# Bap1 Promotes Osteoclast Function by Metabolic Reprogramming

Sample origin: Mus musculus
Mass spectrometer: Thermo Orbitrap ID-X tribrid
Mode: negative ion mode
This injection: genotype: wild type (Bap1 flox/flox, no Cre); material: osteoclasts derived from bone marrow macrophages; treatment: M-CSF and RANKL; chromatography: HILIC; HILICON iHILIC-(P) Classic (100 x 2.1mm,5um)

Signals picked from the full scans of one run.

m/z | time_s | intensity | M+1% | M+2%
503.250 | 407 | 4.1e3 | - | -
96.977 | 407 | 4.1e3 | - | -
347.040 | 407 | 3.4e3 | - | -
93.019 | 407 | 2.6e3 | - | -
67.342 | 407 | 2.5e3 | - | -
530.469 | 407 | 2.5e3 | - | -
272.934 | 407 | 1.4e3 | - | -
230.991 | 409 | 1.1e4 | - | -
481.060 | 409 | 6.5e3 | - | -
201.052 | 409 | 3.2e3 | - | -
341.195 | 409 | 1.8e3 | - | -
494.105 | 409 | 1.7e3 | - | -
161.045 | 411 | 7.1e3 | - | -
239.077 | 411 | 6.9e3 | - | -
516.203 | 411 | 6.7e3 | 66 | -
260.089 | 411 | 4.9e3 | - | -
275.022 | 411 | 4.3e3 | - | -
346.055 | 411 | 3.2e3 | - | -
222.062 | 411 | 2.9e3 | - | -
335.966 | 411 | 2.5e3 | - | -
219.062 | 411 | 2.1e3 | - | -
494.099 | 411 | 1.5e3 | - | -
225.062 | 411 | 1.3e3 | - | -
237.989 | 413 | 3.1e4 | - | -
128.035 | 413 | 2.8e4 | - | -
614.139 | 413 | 2.4e4 | 46 | -
711.121 | 413 | 9.8e3 | - | -
68.127 | 413 | 9.5e3 | - | -
133.018 | 413 | 8.7e3 | - | -
711.111 | 413 | 8.4e3 | 23 | -
313.189 | 413 | 6.3e3 | - | -
321.064 | 413 | 4.8e3 | - | -
133.018 | 413 | 3.9e3 | - | -
281.031 | 413 | 3.8e3 | - | -
259.971 | 413 | 3.4e3 | - | -
277.033 | 413 | 3.3e3 | - | -
219.978 | 413 | 1.8e3 | - | -
412.961 | 413 | 1.8e3 | - | -
333.059 | 415 | 3.2e4 | 10 | -
152.986 | 415 | 1.1e4 | - | -
306.067 | 415 | 1.0e4 | - | -
229.012 | 415 | 9.8e3 | - | -
290.088 | 415 | 7.2e3 | - | -
426.160 | 415 | 6.4e3 | - | -
516.205 | 415 | 6.2e3 | 72 | -
688.609 | 415 | 4.7e3 | 100 | -
133.019 | 415 | 4.0e3 | - | -
228.063 | 415 | 3.9e3 | - | -
71.014 | 415 | 3.8e3 | - | -
516.953 | 415 | 3.2e3 | - | -
635.125 | 415 | 2.8e3 | - | -
650.068 | 415 | 2.8e3 | - | -
280.104 | 415 | 2.5e3 | - | -
246.073 | 415 | 2.4e3 | - | -
68.127 | 415 | 2.4e3 | - | -
161.994 | 415 | 2.2e3 | - | -
747.272 | 415 | 2.1e3 | - | -
413.162 | 415 | 2.1e3 | - | -
231.028 | 415 | 1.8e3 | - | -
217.989 | 415 | 1.8e3 | - | -
306.568 | 415 | 1.8e3 | - | -
146.036 | 415 | 1.4e3 | - | -
223.994 | 415 | 1.3e3 | - | -
89.044 | 415 | 1.3e3 | - | -
91.030 | 417 | 1.5e4 | - | -
324.529 | 417 | 1.3e4 | - | -
420.022 | 417 | 1.0e4 | 15 | -
463.062 | 417 | 3.3e3 | - | -
325.031 | 417 | 2.5e3 | - | -
203.067 | 417 | 2.3e3 | - | -
235.992 | 417 | 1.9e3 | - | -
104.025 | 417 | 1.9e3 | - | -
89.025 | 419 | 2.0e4 | - | -
74.025 | 419 | 1.4e4 | - | -
188.056 | 419 | 2.0e3 | - | -
160.519 | 419 | 1.3e3 | - | -
266.034 | 420 | 2.1e4 | 7 | -
116.035 | 420 | 2.0e4 | - | -
156.946 | 420 | 8.7e3 | - | -
96.977 | 420 | 8.5e3 | - | -
236.988 | 420 | 6.9e3 | - | -
244.142 | 420 | 5.3e3 | - | -
344.026 | 420 | 3.7e3 | - | -
141.020 | 420 | 3.5e3 | - | -
325.077 | 420 | 2.7e3 | - | -
314.965 | 420 | 1.9e3 | - | -
326.066 | 420 | 1.7e3 | - | -
223.987 | 420 | 1.5e3 | - | -
216.135 | 422 | 3.0e4 | 9 | -
130.087 | 422 | 2.1e4 | - | -
306.077 | 422 | 1.5e4 | - | -
426.022 | 422 | 1.3e4 | - | -
93.001 | 422 | 1.3e4 | - | -
147.030 | 422 | 7.1e3 | - | -
132.030 | 422 | 4.8e3 | - | -
308.045 | 422 | 4.7e3 | - | -
360.141 | 422 | 3.0e3 | - | -
603.272 | 422 | 2.6e3 | - | -
158.036 | 422 | 1.6e3 | - | -
166.054 | 424 | 3.1e4 | - | -
